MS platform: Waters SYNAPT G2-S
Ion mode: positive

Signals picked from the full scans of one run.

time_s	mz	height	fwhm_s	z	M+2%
86	215.139	3.6e3	6	-	-
86	476.189	2.1e3	4	-	-
86	193.097	1.9e3	8	-	-
86	232.154	1.9e3	6	-	-
86	278.107	1.2e3	8	-	-
87	250.107	4.3e3	7	-	-
87	296.161	4.2e3	4	-	-
87	204.069	4.1e3	4	-	-
87	180.102	3.9e3	8	-	-
87	294.181	2.2e3	10	-	-
87	249.123	2.0e3	3	-	-
87	377.135	1.9e3	8	-	-
87	324.192	1.8e3	4	-	-
87	245.096	1.6e3	4	-	-
87	139.039	1.6e3	8	-	-
87	328.186	1.5e3	7	-	-
87	111.044	1.5e3	11	-	-
87	269.113	1.4e3	12	-	-
87	375.187	1.3e3	7	-	-
87	261.089	1.2e3	6	-	-
87	331.149	1.0e3	8	-	-
88	156.102	6.3e3	4	-	-
88	292.118	6.0e3	4	-	-
88	190.088	5.4e3	7	-	-
88	328.139	5.1e3	4	-	-
88	384.188	2.7e3	6	-	-
88	312.155	2.6e3	4	-	-
88	149.060	2.6e3	8	-	-
88	222.078	2.5e3	8	-	-
88	264.123	2.4e3	6	-	-
88	214.108	1.7e3	13	-	-
88	223.108	1.7e3	26	-	-
88	219.134	1.5e3	6	-	-
88	246.133	1.2e3	12	-	-
88	284.112	1.0e3	16	-	-
88	217.098	9.4e2	11	-	-
88	312.192	8.5e2	5	-	-
89	194.118	5.1e3	3	-	-
89	209.092	5.0e3	4	-	-
89	126.055	4.8e3	8	-	-
